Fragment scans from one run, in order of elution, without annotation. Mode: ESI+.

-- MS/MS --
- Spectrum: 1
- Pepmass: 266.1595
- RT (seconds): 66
Ion m/z,abundance %
57.034,4.4
59.058,4.3
82.983,18.9
83.982,7.9
88.988,7.4
98.981,5.1
104.106,9.7
108.962,100.0
109.963,13.6
110.959,37.5
118.987,5.9
126.972,51.9
127.973,15.2
128.971,19.1
136.967,7.2
138.969,4.3
144.984,25.3
145.983,12.0
146.981,8.1
162.994,26.1
163.996,7.4
182.962,75.1
183.964,32.7
184.961,21.4
192.989,4.3
200.971,52.3
201.974,13.4
202.970,11.6
210.970,7.8
218.983,75.2
219.986,29.4
220.979,16.6
223.990,8.0
225.986,4.5
241.999,5.0
266.159,19.8

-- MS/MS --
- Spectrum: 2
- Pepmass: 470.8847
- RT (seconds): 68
Ion m/z,abundance %
61.887,11.0
90.976,100.0
106.950,32.6
122.923,15.1
176.963,6.2
204.954,7.2
220.932,23.3
223.939,11.8
224.946,5.4
237.909,8.2
240.961,6.2
241.950,8.2
244.951,5.9
256.933,11.3
288.919,77.7
290.911,20.8
290.940,23.1
291.944,8.2
299.985,7.7
318.944,8.7
321.037,5.1
334.911,52.1
336.831,9.2
336.909,20.0
402.884,5.6
402.915,9.0
404.924,7.2
453.905,9.2
468.911,6.9

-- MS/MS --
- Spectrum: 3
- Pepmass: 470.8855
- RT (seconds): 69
Ion m/z,abundance %
90.976,100.0
106.950,58.2
122.927,11.3
176.962,11.3
203.045,10.8
204.953,10.0
220.004,7.6
220.932,35.3
224.145,6.3
236.903,5.3
259.965,8.4
266.743,5.8
272.949,14.7
288.922,77.6
289.928,8.9
290.945,15.3
291.939,13.7
320.871,5.3
334.907,47.9
335.922,6.6
336.909,28.4
337.009,8.9
338.967,11.1
355.939,8.7
356.936,6.6
402.908,6.1
403.911,11.8
404.918,7.6
426.909,6.3
452.985,5.3
453.910,7.6
468.917,7.9

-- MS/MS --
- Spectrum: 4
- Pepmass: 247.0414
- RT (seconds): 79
Ion m/z,abundance %
62.982,8.5
69.034,8.2
94.995,6.0
101.007,12.1
110.016,11.8
111.003,16.2
113.007,14.3
119.016,12.1
129.001,31.1
139.009,9.6
142.005,7.1
143.018,5.5
147.011,12.1
155.018,12.6
161.028,19.2
165.024,10.2
173.024,8.2
180.897,8.8
181.007,8.5
189.027,15.7
191.041,6.6
213.025,8.0
221.052,10.7
229.029,30.5
230.028,9.9
247.039,100.0

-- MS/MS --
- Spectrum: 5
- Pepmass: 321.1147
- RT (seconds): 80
Ion m/z,abundance %
54.001,2.8
68.964,3.2
109.031,3.1
114.010,2.1
114.948,3.0
140.002,3.6
142.948,11.6
152.948,1.9
160.097,3.0
166.999,4.0
179.042,3.2
188.961,2.1
200.164,3.6
203.998,2.9
220.989,2.2
245.059,2.7
259.098,2.0
261.046,2.4
277.054,3.2
280.072,2.7
303.069,2.7
319.105,3.7
321.116,100.0

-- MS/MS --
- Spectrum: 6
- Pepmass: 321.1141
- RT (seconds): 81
Ion m/z,abundance %
66.017,2.6
98.976,3.0
101.009,3.0
102.056,2.3
111.005,2.5
114.091,4.0
119.018,3.1
123.991,2.9
126.007,4.4
131.043,2.5
142.949,10.3
152.006,2.3
155.019,4.3
159.034,3.3
159.087,2.7
160.098,3.0
167.994,2.1
172.023,3.3
183.969,2.0
205.057,2.3
210.014,3.1
214.003,2.4
216.034,2.3
216.064,3.6
219.036,2.0
222.033,1.5
233.030,1.7
243.050,2.9
245.020,3.3
245.069,3.6
247.092,3.3
303.062,3.3
319.099,4.3
319.131,2.8
321.114,100.0

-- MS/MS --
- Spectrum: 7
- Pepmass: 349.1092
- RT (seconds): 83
Ion m/z,abundance %
56.025,3.8
85.026,3.5
90.020,4.2
91.037,3.1
94.998,3.3
95.029,3.7
105.052,3.9
113.008,5.1
117.035,4.3
128.985,3.3
131.022,4.3
136.062,5.9
147.032,3.3
169.071,4.6
169.104,3.0
170.027,3.2
178.038,3.8
181.995,3.0
196.016,4.5
200.047,5.4
205.019,3.7
219.023,4.3
222.055,4.2
229.018,3.7
230.049,4.4
248.784,3.1
254.191,2.8
258.067,3.5
260.057,3.6
274.145,3.3
281.074,2.8
287.108,5.9
287.172,4.0
303.112,3.4
331.164,4.0
349.111,100.0

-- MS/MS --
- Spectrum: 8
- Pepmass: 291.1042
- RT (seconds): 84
Ion m/z,abundance %
78.954,4.0
85.015,4.3
89.006,4.6
97.044,4.3
98.975,6.3
100.047,5.7
101.007,3.7
113.007,4.4
115.035,12.4
115.982,3.8
119.019,5.0
127.039,3.9
127.048,4.5
136.017,6.8
145.015,4.1
145.107,4.5
147.004,4.4
154.040,3.8
155.027,3.9
156.012,3.8
161.029,6.3
162.044,6.0
162.059,6.8
170.034,6.3
173.029,7.4
184.050,6.7
187.006,4.4
189.019,6.1
191.038,5.6
193.000,4.2
199.060,4.0
200.044,9.1
221.030,4.7
222.042,6.4
244.882,4.2
291.104,100.0

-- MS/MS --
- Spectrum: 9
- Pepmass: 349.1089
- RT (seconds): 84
Ion m/z,abundance %
81.051,3.4
85.027,3.0
87.016,4.9
91.039,4.4
98.975,7.8
99.043,5.8
109.025,4.6
110.009,3.5
115.022,3.2
124.023,4.2
126.055,3.9
127.034,3.2
136.061,6.2
137.016,4.3
140.987,3.3
142.947,3.2
143.019,4.2
144.050,3.4
145.047,5.9
166.034,2.9
170.028,3.2
174.048,3.7
177.023,3.5
185.035,3.3
187.077,8.6
200.023,3.1
230.050,3.6
231.022,4.0
259.065,3.5
275.729,3.4
283.087,4.4
287.110,4.2
300.978,3.8
309.061,4.4
337.014,3.5
349.110,100.0

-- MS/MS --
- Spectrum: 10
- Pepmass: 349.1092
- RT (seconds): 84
Ion m/z,abundance %
67.035,2.6
82.998,3.3
87.034,3.0
97.046,2.4
101.007,3.7
127.060,2.6
128.985,2.8
129.001,3.7
133.023,2.4
136.060,8.2
153.915,2.4
156.020,2.4
166.017,2.6
170.071,2.4
181.012,3.0
184.048,3.9
190.998,3.0
203.982,2.8
204.184,2.6
209.029,2.8
217.030,2.9
218.046,2.6
219.015,4.1
224.043,4.3
230.052,3.3
233.998,2.5
236.041,2.4
237.081,3.3
259.014,3.0
261.081,2.8
272.059,3.0
285.092,3.9
303.156,2.6
331.071,2.6
331.096,4.3
349.110,100.0

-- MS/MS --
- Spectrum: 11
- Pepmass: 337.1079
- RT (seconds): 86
Ion m/z,abundance %
45.032,9.6
81.029,10.0
90.010,8.4
100.958,8.2
101.007,12.9
111.001,8.0
113.007,37.4
115.012,7.8
118.032,7.8
125.007,6.8
127.028,11.8
128.106,10.0
131.036,8.0
132.019,13.0
142.965,7.0
143.021,10.0
145.034,13.9
155.022,14.1
157.011,8.2
159.012,18.9
164.840,7.4
168.088,6.8
173.031,17.3
183.010,9.2
189.023,7.2
191.975,7.2
217.019,25.5
218.023,10.6
219.034,38.4
220.007,9.0
229.014,7.0
231.035,16.5
248.906,7.0
260.039,8.2
262.019,13.7
337.109,100.0

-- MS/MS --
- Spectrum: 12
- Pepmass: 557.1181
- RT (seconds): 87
Ion m/z,abundance %
84.044,13.9
113.006,16.8
127.024,17.3
139.024,14.6
141.037,14.8
143.017,17.0
155.020,19.8
169.034,100.0
170.036,17.3
171.015,18.9
171.049,12.7
173.031,13.2
179.017,12.5
185.028,41.1
187.042,13.4
195.055,12.3
202.802,12.0
219.014,12.5
231.036,18.6
245.052,35.0
257.053,12.3
261.029,12.0
263.062,25.2
265.061,11.6
275.024,67.3
275.057,38.6
276.060,17.3
305.029,12.7
315.056,18.4
335.045,25.2
395.070,36.6
396.034,12.0
396.064,30.4
539.113,15.5
540.118,12.3
557.116,97.7

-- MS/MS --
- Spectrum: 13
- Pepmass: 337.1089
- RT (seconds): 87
Ion m/z,abundance %
45.033,11.2
78.888,7.6
82.995,6.7
85.013,13.9
94.024,7.3
97.026,7.4
98.983,15.4
99.002,13.0
103.005,6.5
111.003,10.2
113.008,14.9
113.024,6.5
119.020,8.9
123.003,11.7
124.003,6.9
127.024,14.5
136.949,7.4
139.007,8.9
143.021,19.7
145.035,12.6
155.020,13.2
159.014,7.8
168.014,7.4
171.011,17.3
173.029,12.8
177.021,6.9
181.010,7.1
181.024,8.6
189.027,16.9
217.019,19.5
218.024,12.6
219.035,15.4
237.047,14.5
255.058,7.1
335.088,7.3
337.109,100.0

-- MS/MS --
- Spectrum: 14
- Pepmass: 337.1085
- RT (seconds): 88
Ion m/z,abundance %
48.044,5.8
82.997,8.6
84.997,5.3
89.022,6.9
92.001,7.5
93.982,6.3
96.996,6.9
101.006,10.0
111.006,7.5
114.042,10.0
119.154,7.0
120.006,9.2
123.001,14.2
125.019,5.0
127.024,10.2
128.043,6.7
130.037,5.5
137.031,8.3
137.997,7.2
145.963,6.1
147.011,7.8
153.039,13.3
161.023,6.3
167.015,5.2
172.020,7.2
177.022,7.5
183.012,6.6
183.981,5.3
214.985,5.9
217.020,11.0
218.019,5.8
219.036,6.7
219.964,6.6
229.041,7.7
230.016,7.2
337.110,100.0

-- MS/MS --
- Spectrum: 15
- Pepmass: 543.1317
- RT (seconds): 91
Ion m/z,abundance %
124.955,4.6
143.017,6.0
146.056,5.3
148.984,5.0
158.992,5.3
174.977,7.5
180.973,5.3
204.037,5.9
220.939,4.5
224.042,8.1
227.891,4.9
238.986,5.0
245.049,4.9
251.996,6.0
253.027,7.0
255.045,5.3
278.953,5.7
283.012,4.3
290.995,4.6
301.008,4.6
327.030,4.9
336.015,5.4
337.078,4.7
365.102,4.7
381.045,5.2
381.078,16.2
391.880,7.0
392.029,5.9
397.025,4.3
397.052,4.9
429.046,5.2
446.063,5.6
446.938,4.5
471.121,6.0
473.128,5.3
543.136,100.0

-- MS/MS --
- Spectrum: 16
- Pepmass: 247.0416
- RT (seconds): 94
Ion m/z,abundance %
55.019,8.9
57.031,10.2
70.028,7.2
72.056,8.9
80.973,12.1
85.027,11.9
98.984,24.8
99.042,5.7
111.009,10.6
118.010,12.4
119.032,6.7
123.004,13.9
127.040,8.7
129.104,5.7
130.121,7.9
137.137,6.7
141.010,14.9
149.043,11.6
161.028,11.4
163.025,8.9
174.035,8.4
176.955,5.7
181.035,4.9
217.975,8.9
228.089,6.4
229.032,50.7
230.050,8.7
247.040,100.0

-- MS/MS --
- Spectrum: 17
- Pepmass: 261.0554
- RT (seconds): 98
Ion m/z,abundance %
45.035,4.5
69.032,17.9
80.972,12.8
85.029,32.6
85.959,6.1
87.045,4.7
97.027,4.3
98.984,100.0
99.042,4.9
108.046,3.3
110.058,6.2
115.041,8.8
116.994,3.1
145.065,4.5
161.026,4.9
163.057,4.8
164.063,4.1
170.040,6.8
226.028,3.9
229.033,7.6

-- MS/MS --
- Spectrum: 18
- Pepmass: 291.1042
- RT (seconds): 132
Ion m/z,abundance %
46.037,8.5
56.049,7.6
58.067,15.7
59.065,10.3
69.032,8.2
69.069,8.2
72.937,6.4
73.027,6.4
83.968,8.3
98.981,5.8
100.942,8.0
111.056,4.5
112.978,4.5
116.949,5.4
117.056,7.6
123.042,6.4
123.944,6.2
129.054,15.3
142.975,8.3
145.966,9.3
157.013,7.6
161.099,7.0
167.967,5.8
168.065,10.1
173.961,5.4
173.981,5.8
183.948,8.0
184.091,6.4
209.922,4.5
227.934,5.2
245.017,8.9
245.152,4.7
261.934,6.6
274.056,5.6
291.105,100.0

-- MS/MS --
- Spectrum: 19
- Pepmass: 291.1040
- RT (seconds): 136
Ion m/z,abundance %
57.031,8.7
58.065,11.0
69.954,6.2
71.930,6.6
85.026,6.4
87.960,9.4
95.049,9.8
99.052,9.6
128.043,8.9
129.099,8.9
138.028,7.1
142.973,7.3
143.951,9.8
145.965,8.9
159.140,8.4
160.976,5.3
161.071,24.4
165.998,23.3
170.087,9.1
171.118,11.6
173.963,10.3
175.988,7.1
191.031,7.8
192.053,5.5
196.064,7.5
201.025,16.0
204.067,5.7
210.061,6.6
218.077,4.6
219.963,6.2
232.916,10.0
291.105,100.0

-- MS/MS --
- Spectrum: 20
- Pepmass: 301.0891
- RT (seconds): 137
Ion m/z,abundance %
85.029,14.1
95.060,11.1
100.037,10.5
110.942,10.8
129.879,8.0
134.059,7.5
135.062,12.7
145.055,15.5
150.060,9.1
151.040,9.1
163.043,10.5
166.024,15.5
168.996,13.9
172.030,13.6
199.057,9.1
219.031,7.5
220.078,10.0
299.068,6.6
301.088,100.0

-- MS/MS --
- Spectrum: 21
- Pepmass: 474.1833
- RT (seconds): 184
Ion m/z,abundance %
148.047,7.5
161.076,3.8
162.079,8.2
168.183,11.5
178.072,9.0
180.087,100.0
180.966,5.3
181.083,12.8
181.108,6.2
183.988,6.0
188.067,6.6
224.952,7.9
236.103,9.3
317.105,7.5
379.147,4.4
422.143,3.8
474.179,7.3

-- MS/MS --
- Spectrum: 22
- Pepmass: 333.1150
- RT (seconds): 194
Ion m/z,abundance %
45.033,8.4
53.039,13.2
58.074,15.0
71.088,14.2
85.029,11.6
91.039,12.6
96.082,7.9
107.010,15.0
111.043,5.8
115.036,8.9
125.022,8.7
127.040,10.0
134.951,7.1
139.037,11.6
142.085,10.0
165.020,14.0
171.030,22.9
171.833,9.7
172.033,5.8
222.062,8.9
236.071,9.2
241.030,7.6
276.073,9.2
333.115,100.0

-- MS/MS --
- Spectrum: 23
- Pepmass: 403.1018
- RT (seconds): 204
Ion m/z,abundance %
83.078,11.5
109.029,6.9
119.072,11.8
123.043,100.0
137.020,22.8
139.042,5.8
140.049,11.0
151.042,7.1
159.043,13.2
165.019,11.3
177.051,5.8
189.051,8.8
193.049,7.4
199.057,7.1
217.047,14.6
221.055,11.3
229.057,9.9
235.060,32.2
236.954,10.7
237.052,11.8
250.071,9.9
251.051,8.2
253.059,17.0
263.055,9.1
281.058,9.1
287.108,6.0
299.060,13.7
305.061,8.8
311.051,11.5
313.072,11.8
339.089,10.7
343.080,10.7
349.059,9.3

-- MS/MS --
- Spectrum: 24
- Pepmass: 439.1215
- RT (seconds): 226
Ion m/z,abundance %
94.063,12.9
123.043,14.0
150.054,100.0
151.059,8.9
159.046,8.7
164.040,6.8
165.014,4.4
176.043,5.3
202.094,10.2
207.064,5.9
235.059,14.0
251.071,5.1
263.057,14.4
266.106,7.0
289.071,7.2
385.092,5.9

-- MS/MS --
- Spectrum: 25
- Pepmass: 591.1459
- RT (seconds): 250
Ion m/z,abundance %
68.997,6.2
69.920,7.9
123.043,23.7
127.036,8.5
139.038,100.0
140.041,9.9
142.056,6.8
151.037,7.9
163.040,14.3
178.962,6.4
179.034,29.8
189.051,6.6
195.044,9.2
201.055,8.1
217.052,7.9
245.044,12.7
255.068,7.5
257.044,7.2
259.061,16.0
269.046,13.8
279.070,6.6
283.060,36.2
287.055,19.5
291.081,7.0
301.069,20.4
311.055,6.6
361.077,6.6
410.046,6.8
413.084,8.1
421.085,19.5
421.126,7.5
422.088,9.4
439.099,18.9
439.134,6.8
440.100,11.8
589.157,6.6

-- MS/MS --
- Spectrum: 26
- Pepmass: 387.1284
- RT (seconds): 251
Ion m/z,abundance %
57.035,3.6
59.050,4.5
77.049,4.8
78.046,4.2
90.063,4.5
95.011,4.8
97.029,4.9
103.055,3.6
105.045,4.0
106.038,4.7
107.048,5.8
110.070,4.2
113.022,3.0
123.043,10.4
133.070,4.5
135.150,3.2
147.100,3.9
152.046,8.6
152.873,4.4
153.021,3.2
161.058,4.3
167.070,100.0
168.073,19.5
179.074,4.2
181.088,4.4
193.082,6.5
197.966,3.9
210.151,3.7
211.096,6.6
218.998,4.7
224.950,3.9
229.982,3.8
278.076,4.5
337.090,3.0

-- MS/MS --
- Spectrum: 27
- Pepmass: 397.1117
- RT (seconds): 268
Ion m/z,abundance %
103.055,3.3
128.027,4.3
135.047,3.0
135.122,3.0
189.053,100.0
190.058,14.6
191.058,3.7
217.048,32.2
221.960,3.2
235.058,29.5
236.063,6.0
238.008,5.1
313.026,3.9
397.107,3.3

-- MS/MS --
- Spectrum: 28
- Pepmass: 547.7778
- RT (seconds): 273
Ion m/z,abundance %
65.932,8.8
69.073,9.3
85.901,7.2
86.096,100.0
87.098,14.3
90.088,7.8
107.914,8.0
110.072,48.0
114.051,9.5
132.068,18.5
156.077,8.8
161.867,8.6
162.054,39.8
179.127,7.8
185.168,7.6
190.120,9.1
194.052,9.7
199.179,59.6
200.181,11.2
207.063,34.5
217.067,8.6
227.176,44.6
228.182,12.0
245.112,44.8
246.123,9.3
247.140,16.4
253.095,18.3
263.076,8.0
342.166,9.0
351.145,8.2
366.177,17.5
369.117,10.1
393.155,8.8
406.182,8.6
426.218,10.3
547.774,11.0

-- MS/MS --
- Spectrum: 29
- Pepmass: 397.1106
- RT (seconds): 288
Ion m/z,abundance %
81.036,3.1
111.006,4.4
121.064,4.9
131.050,3.1
151.038,12.6
152.040,3.2
161.061,5.0
189.051,3.0
191.071,14.8
193.049,4.3
217.047,5.7
235.059,100.0
236.062,5.2
237.065,4.1
395.137,4.4

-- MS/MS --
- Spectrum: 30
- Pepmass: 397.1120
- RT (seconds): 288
Ion m/z,abundance %
151.037,4.6
152.043,3.2
161.059,4.2
190.066,10.9
193.049,11.3
217.048,8.0
235.060,100.0
236.060,11.7
395.129,5.0

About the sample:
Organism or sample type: Nepenthes x ventrata
Acquired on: Bruker Daltonics maXis series
Material: leaf blade
Time: 72 h
Method: concentrated injection, positive mode
Treatment: untreated (no prey)
Extract: polar (methanol buffer)
Project: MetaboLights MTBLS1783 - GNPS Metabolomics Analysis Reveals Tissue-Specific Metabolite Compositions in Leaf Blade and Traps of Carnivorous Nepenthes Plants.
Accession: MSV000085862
